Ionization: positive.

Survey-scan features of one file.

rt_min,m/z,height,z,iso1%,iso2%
0.77,1100.498,1.0e2,-,-,-
0.77,512.777,8.7e1,-,-,-
0.77,764.659,8.2e1,-,-,-
0.77,680.698,7.9e1,-,-,-
0.78,274.871,5.4e2,-,-,-
0.78,526.752,5.4e2,-,-,-
0.78,442.791,4.0e2,-,-,-
0.78,374.807,1.7e2,-,-,-
0.78,694.676,1.7e2,-,-,-
0.78,358.833,1.7e2,-,-,-
0.78,276.871,1.4e2,-,-,-
0.78,946.558,1.3e2,-,-,-
0.78,546.729,1.2e2,-,-,-
0.78,948.554,1.1e2,-,-,-
0.78,864.595,1.1e2,-,-,-
0.78,930.582,1.0e2,-,-,-
0.78,594.741,9.4e1,-,-,-
0.78,612.713,9.0e1,-,-,-
0.79,542.725,8.6e2,-,-,-
0.79,458.765,7.5e2,-,-,-
0.79,616.670,2.1e2,-,-,-
0.79,190.911,2.0e2,-,-,-
0.79,364.790,1.5e2,-,-,-
0.79,884.527,1.1e2,-,-,-
0.79,207.891,8.5e1,-,-,-
0.79,1136.429,8.5e1,-,-,-
0.79,1042.476,7.6e1,-,-,-
0.79,1110.452,7.6e1,-,-,-
0.79,936.536,7.5e1,-,-,-
0.79,770.614,7.1e1,-,-,-
0.79,290.842,3.4e3,1,6,34
0.79,206.879,1.8e3,-,-,-
0.79,122.922,1.1e3,-,-,-
0.79,208.883,6.2e2,-,-,-
0.79,544.724,4.7e2,-,-,-
0.79,460.763,3.8e2,-,-,-
0.79,632.649,2.5e2,-,-,-
0.79,124.923,2.3e2,-,-,-
0.79,800.571,1.5e2,-,-,-
0.79,718.607,1.5e2,-,-,-
0.79,294.845,1.5e2,-,-,-
0.79,710.647,1.3e2,-,-,-
0.79,448.752,1.3e2,-,-,-
0.79,712.642,9.1e1,-,-,-
0.79,804.563,6.3e1,-,-,-
0.79,720.609,5.8e1,-,-,-
0.79,974.501,5.8e1,-,-,-
0.82,185.031,4.0e2,-,-,-
0.82,222.028,3.2e2,-,-,-
0.82,175.119,1.8e2,-,-,-
0.82,105.111,1.1e2,-,-,-
0.82,854.557,8.7e1,-,-,-
0.83,147.075,3.1e2,-,-,-
0.83,184.071,2.8e2,-,-,-
0.83,133.063,6.5e1,-,-,-
0.84,258.109,1.9e2,-,-,-
0.85,148.057,5.8e2,-,-,-
0.85,130.047,3.7e2,-,-,-
0.85,102.055,1.1e2,-,-,-
0.86,177.064,6.9e1,-,-,-
0.87,215.017,1.2e2,-,-,-
0.88,219.025,1.6e2,-,-,-
0.90,455.110,9.1e2,1,17,14
0.90,439.139,1.1e2,-,-,-
0.90,159.052,6.4e1,-,-,-
0.90,138.052,3.6e2,-,-,-
0.91,293.058,7.1e2,-,-,-
0.92,263.015,4.1e2,-,-,-
0.92,116.067,3.7e2,-,-,-
0.94,543.127,7.2e2,1,20,-
0.94,365.100,6.9e2,1,18,-
0.94,383.075,6.6e2,1,18,-
0.94,723.190,3.5e2,-,-,-
0.94,343.120,2.4e2,-,-,-
0.94,738.150,1.8e2,1,57,-
0.94,1065.309,1.7e2,1,45,-
0.94,490.174,1.6e2,-,-,-
0.94,707.211,1.5e2,1,26,-
0.94,576.092,9.1e1,-,-,-
0.94,525.150,8.3e1,-,-,-
0.94,685.231,8.2e1,-,-,-
0.94,541.126,7.9e1,-,-,-
0.94,289.087,6.7e1,-,-,-
0.95,382.077,6.9e2,-,-,-
0.95,335.060,3.9e2,-,-,-
0.95,263.014,3.1e2,-,-,-
0.95,276.117,2.6e2,-,-,-
0.95,127.038,2.0e2,-,-,-
0.95,145.049,1.5e2,-,-,-
0.95,279.047,1.1e2,-,-,-
0.95,396.035,9.0e1,-,-,-
0.95,163.060,8.7e1,-,-,-
0.95,527.153,7.3e1,-,-,-
0.95,441.099,7.3e1,-,-,-
0.95,489.186,6.4e1,-,-,-
0.95,476.152,6.2e1,-,-,-
0.96,348.064,8.3e2,1,19,-
0.96,514.121,1.0e2,-,-,-
0.96,837.120,8.1e1,-,-,-
0.96,558.081,8.1e1,-,-,-
0.96,836.117,6.3e1,-,-,-
0.98,517.003,9.8e1,-,-,-
1.11,247.040,6.0e1,-,-,-
1.22,381.072,7.1e1,-,-,-
1.29,118.085,1.4e2,-,-,-
1.30,484.112,1.2e2,-,-,-
1.30,277.029,6.0e1,-,-,-
1.31,348.065,7.7e2,-,-,-
1.32,349.074,1.1e2,-,-,-
1.32,364.063,7.2e1,-,-,-
1.35,185.007,7.5e1,-,-,-
1.42,133.032,7.2e1,-,-,-
1.43,150.057,1.1e2,-,-,-
1.48,169.012,2.2e2,1,12,-
1.48,227.014,1.8e2,-,-,-
1.48,242.990,1.5e2,-,-,-
1.48,449.967,7.2e1,-,-,-
1.48,113.020,6.3e1,-,-,-
1.48,405.979,5.9e1,-,-,-
1.49,322.082,7.1e1,-,-,-
1.49,462.981,6.3e1,-,-,-
1.50,337.087,1.9e2,2,33,-
1.51,393.979,2.6e2,-,-,-
1.51,437.972,1.9e2,-,-,-
1.51,139.002,1.9e2,1,9,-
1.51,438.980,1.8e2,-,-,-
1.51,129.017,1.6e2,1,6,-
1.51,215.014,1.0e2,-,-,-
1.51,111.008,6.7e1,-,-,-
1.70,165.052,2.4e2,-,-,-
1.71,123.043,2.5e2,1,12,-
1.83,322.081,1.8e2,2,23,-
1.83,643.166,7.5e1,1,30,-
1.83,330.059,1.1e2,-,-,-
1.84,332.133,1.9e2,-,-,-
1.85,113.034,9.0e1,-,-,-
1.89,182.077,5.5e2,-,-,-
1.89,165.053,4.3e2,1,13,-
1.89,613.153,3.4e2,1,31,-
1.89,136.075,2.3e2,-,-,-
1.89,183.084,9.5e1,-,-,-
1.89,307.076,3.4e2,2,27,-
1.89,346.052,1.6e2,-,-,-
1.89,484.114,1.1e2,1,31,-
1.89,407.995,1.1e2,-,-,-
1.89,123.044,9.7e1,-,-,-
1.89,308.081,9.6e1,-,-,-
1.89,147.044,8.1e1,1,16,-
1.89,130.050,5.9e1,-,-,-
1.90,101.022,1.4e2,1,7,-
1.90,289.973,6.6e1,-,-,-
1.96,132.099,3.8e2,1,14,-
1.97,348.070,2.2e2,-,-,-
1.99,136.061,2.8e2,1,8,-
2.00,269.106,2.9e2,-,-,-
2.05,132.097,5.4e2,-,-,-
2.05,133.104,8.0e1,-,-,-
2.13,334.160,1.1e2,-,-,-
2.13,346.110,6.5e1,-,-,-
2.17,229.153,9.7e1,-,-,-
2.19,158.962,7.8e1,-,-,-
2.20,261.141,6.4e1,-,-,-
2.56,167.090,1.8e2,-,-,-
2.56,121.083,1.4e2,-,-,-
2.71,220.117,2.6e2,-,-,-
2.71,242.100,5.8e1,-,-,-
2.74,219.132,1.2e2,-,-,-
2.86,259.041,1.0e2,-,-,-
2.86,219.050,7.5e1,-,-,-
2.93,474.169,3.8e2,1,27,5
3.07,501.123,7.0e1,-,-,-
3.15,448.190,4.0e2,1,23,-
3.20,205.096,2.8e2,1,14,-
3.20,189.071,1.3e2,-,-,-
3.21,188.067,5.2e2,-,-,-
3.52,158.961,9.1e1,-,-,-
3.56,347.131,7.0e1,1,13,-
3.60,613.121,7.6e1,-,-,-
3.61,581.143,1.1e3,1,29,-
3.77,408.176,8.8e1,-,-,-
3.80,563.137,1.4e2,-,-,-
3.80,1214.193,9.7e1,-,-,-
3.80,1741.429,7.5e1,-,-,-
3.80,595.149,6.6e1,-,-,-
3.80,597.147,6.3e1,1,32,-
3.81,582.148,2.8e3,1,29,6
3.81,580.136,2.1e2,-,-,-
3.81,603.129,1.9e2,-,-,-
3.81,1161.281,1.3e2,1,52,-
3.81,1183.270,8.1e1,-,-,-
3.81,634.056,7.3e1,-,-,-
3.81,579.132,1.2e2,-,-,-
3.86,408.177,1.4e2,-,-,-
3.86,409.179,6.4e1,-,-,-
3.87,245.185,1.0e2,-,-,-
3.89,565.149,1.2e3,1,29,9
3.91,723.087,1.1e2,1,31,18
3.91,233.082,7.7e1,-,-,-
3.92,643.148,1.3e2,1,38,-
3.93,612.161,2.2e3,1,33,8
3.93,449.103,2.2e2,1,21,-
3.93,633.138,1.8e2,-,-,-
3.93,664.066,1.6e2,-,-,-
3.93,610.149,1.6e2,-,-,-
3.93,665.075,1.4e2,-,-,-
3.93,1275.226,8.7e1,-,-,-
3.98,727.199,1.1e2,1,38,-
4.06,1182.208,1.3e2,1,95,-
4.06,618.060,7.9e1,-,-,-
4.06,592.104,7.0e1,-,-,-
4.06,619.065,6.3e1,-,-,-
4.07,566.152,4.1e3,1,32,6
4.07,547.141,4.0e2,1,32,10
4.07,587.131,2.6e2,-,-,-
4.07,1129.304,2.3e2,-,-,-
4.07,1693.447,2.0e2,1,87,51
4.07,1151.277,1.6e2,1,53,-
4.07,566.675,1.1e2,-,-,-
4.08,956.115,1.1e2,-,-,-
4.08,957.131,9.6e1,-,-,-
4.09,340.070,5.2e2,-,-,-
4.09,730.043,1.1e2,-,-,-
4.09,437.989,8.7e1,1,30,-
4.10,341.079,1.0e2,-,-,-
4.13,449.100,1.3e3,1,26,-
4.13,448.097,6.2e1,-,-,-
4.16,339.069,2.4e2,-,-,-
4.22,595.159,1.5e3,-,-,-
4.22,597.166,1.5e2,-,-,-
4.29,596.164,2.3e3,1,30,-
4.29,433.108,2.5e2,1,25,-
4.29,617.143,2.2e2,-,-,-
4.29,648.076,1.6e2,-,-,-
4.29,649.077,1.4e2,-,-,-
4.35,480.218,3.5e2,1,28,-
4.39,779.175,6.3e1,-,-,-
4.40,757.191,2.2e3,1,38,12
4.42,625.159,6.8e3,-,-,-
4.42,787.204,3.5e3,1,42,14
4.42,626.175,2.6e3,1,31,8
4.42,482.234,3.0e2,1,25,6
4.42,647.154,1.9e2,-,-,-
4.42,463.117,1.5e2,-,-,-
4.42,809.185,7.0e1,-,-,-
4.43,678.080,1.4e2,-,-,-
4.43,679.089,1.1e2,-,-,-
4.43,1303.249,7.5e1,-,-,-
4.46,480.218,2.7e2,1,30,-
4.51,482.233,2.1e2,1,27,-
4.52,653.127,6.6e1,1,34,-
4.53,683.139,6.2e2,1,34,-
4.54,595.157,1.1e2,-,-,-
4.56,433.111,2.2e2,1,23,-
4.63,347.166,8.6e1,-,-,-
4.64,339.069,2.2e2,-,-,-
4.65,543.184,1.0e2,-,-,-
4.66,503.186,4.0e2,-,-,-
4.66,311.126,1.4e2,-,-,-
4.66,341.133,1.2e2,-,-,-
4.66,520.191,1.0e2,1,42,-
4.66,323.126,8.5e1,-,-,-
4.66,358.139,7.3e1,-,-,-
4.67,757.201,1.1e2,1,39,-
4.67,538.222,6.2e1,-,-,-
4.68,787.202,8.4e1,1,43,-
4.68,147.044,7.4e1,-,-,-
4.72,463.118,1.9e2,-,-,-
4.75,113.965,5.9e1,-,-,-
4.78,321.061,9.6e1,1,18,-
4.85,854.133,7.4e1,-,-,-
4.85,801.215,7.6e3,1,37,13
4.85,823.200,1.7e2,-,-,-
4.85,855.135,8.7e1,1,37,26
4.86,741.196,1.7e3,1,39,11
4.86,177.053,8.1e1,-,-,-
4.87,331.078,4.7e2,1,21,-
4.87,493.129,4.3e2,-,-,-
4.88,771.204,7.3e3,1,37,12
4.89,793.187,1.8e2,-,-,-
4.91,655.183,2.7e2,1,36,-
4.98,182.190,7.1e1,-,-,-
5.04,639.186,7.6e2,1,33,9
5.10,577.151,1.4e2,1,40,-
5.12,625.173,2.5e2,1,26,-
5.12,741.198,1.7e2,1,42,-
5.16,801.220,1.3e2,1,37,-
5.17,771.211,2.3e2,1,46,-
5.23,353.084,1.9e2,-,-,-
5.26,859.185,4.8e2,1,41,-
5.29,588.078,6.8e1,1,24,-
5.30,493.121,3.4e3,1,35,-
5.30,985.255,4.2e2,1,56,22
5.30,492.124,9.4e1,-,-,-
5.30,331.080,8.1e1,1,21,-
5.30,1039.180,5.9e1,-,-,-
5.33,463.122,1.7e2,1,25,-
5.33,214.181,8.0e1,-,-,-
5.41,158.961,1.1e2,-,-,-
5.51,831.225,2.1e2,1,41,-
5.52,493.130,3.1e2,1,28,-
5.52,745.198,9.7e1,-,-,-
5.54,689.203,3.9e2,1,41,-
5.54,719.214,3.3e2,1,41,-
5.64,659.194,6.0e1,1,40,-
5.65,719.219,6.4e1,1,29,-
5.68,801.219,2.7e2,1,30,16
5.70,567.168,5.8e1,-,-,-
5.72,689.203,4.6e2,1,31,12
5.78,411.035,3.7e2,-,-,-
5.81,579.132,9.1e1,1,22,-
5.83,557.161,1.3e2,-,-,-
5.92,113.964,6.4e1,-,-,-
5.95,1461.236,6.2e1,-,-,-
6.05,699.191,6.3e1,-,-,-
6.14,689.204,1.1e2,1,47,-
6.29,689.202,5.8e1,1,49,-
6.38,130.967,6.7e1,-,-,-
6.40,796.267,8.1e1,-,-,-
6.41,761.223,6.3e2,1,40,10
6.41,557.159,2.6e2,-,-,-
6.41,801.217,1.4e2,1,55,16
6.41,796.257,6.5e1,1,75,-
6.41,873.162,6.0e1,-,-,-
6.46,130.964,6.0e1,-,-,-
7.07,331.076,6.4e2,1,22,4
7.10,527.150,2.9e2,1,34,-
7.15,275.195,6.2e2,-,-,-
7.15,711.368,2.6e2,1,33,-
7.15,383.151,1.0e2,-,-,-
7.15,679.433,9.2e1,1,27,-
7.16,351.209,6.9e2,1,19,-
7.16,293.207,3.8e2,1,23,-
7.16,710.361,3.5e2,-,-,-
7.16,195.136,1.6e2,-,-,-
7.16,383.146,8.1e1,-,-,-
7.16,149.131,6.8e1,-,-,-
7.17,364.130,1.7e2,-,-,-
7.18,276.205,1.3e2,-,-,-
7.29,527.151,1.7e2,-,-,-
7.34,113.964,7.1e1,-,-,-
7.39,128.951,6.0e1,-,-,-
7.49,158.961,1.3e2,-,-,-
7.59,353.225,5.5e2,1,25,5
7.59,714.396,3.1e2,1,64,27
7.59,295.224,3.0e2,-,-,-
7.59,195.136,2.1e2,-,-,-
7.59,277.212,2.1e2,1,26,-
7.59,717.408,9.7e1,-,-,-
7.59,385.165,8.8e1,1,23,60
7.59,149.132,8.6e1,-,-,-
7.59,307.084,8.3e1,1,26,-
7.59,683.468,6.9e1,-,-,-
7.59,277.215,2.3e2,1,23,-
7.59,266.060,8.6e1,-,-,-
7.59,366.146,7.3e1,-,-,-
7.69,179.141,2.9e2,-,-,-
7.69,161.131,2.3e2,1,16,-
7.69,238.064,1.1e2,-,-,-
7.69,279.088,8.4e1,1,29,-
7.70,482.229,1.4e2,-,-,-
7.70,269.081,8.8e1,1,18,54
7.70,483.229,8.8e1,1,19,-
7.94,549.301,1.6e2,1,39,-
8.25,130.966,7.8e1,-,-,-
9.07,418.222,9.0e1,-,-,-
9.07,409.159,1.9e2,1,27,-
9.08,387.176,4.0e2,1,26,-
9.08,418.218,1.0e2,-,-,-
9.09,432.233,1.9e2,1,34,-
9.68,158.962,1.0e2,-,-,-
9.94,158.961,1.0e2,-,-,-
10.13,113.964,5.8e1,1,14,-
10.22,337.233,7.4e1,-,-,-
10.25,694.396,1.1e2,-,-,-
10.26,699.350,2.7e2,1,42,16
10.26,497.306,1.2e2,1,34,-
10.26,694.388,1.1e2,-,-,-
10.26,367.146,7.2e1,2,39,-
10.27,353.265,2.8e2,1,26,-
10.27,700.349,9.5e1,1,45,-
10.27,659.359,9.5e1,1,41,-
10.27,367.141,6.7e1,2,42,-
10.36,381.257,8.1e1,-,-,-
10.38,476.272,1.1e2,1,30,-
10.43,518.319,4.0e2,1,29,-
10.46,520.283,6.0e1,-,-,-
10.52,694.397,1.2e2,1,47,-
10.53,699.352,3.3e2,1,38,12
10.53,353.266,2.8e2,1,26,4
10.53,261.219,6.0e1,-,-,-
10.54,730.283,1.1e2,1,55,21
10.55,335.257,6.6e1,1,32,-
10.63,476.277,1.0e2,-,-,-
10.65,518.322,2.3e2,1,33,11
10.67,700.362,8.1e1,-,-,-
10.90,277.214,3.6e2,1,23,-
10.90,278.216,8.0e1,-,-,-
11.04,278.220,5.9e1,-,-,-
11.09,333.240,1.6e2,-,-,-
11.15,478.288,2.8e2,1,27,-
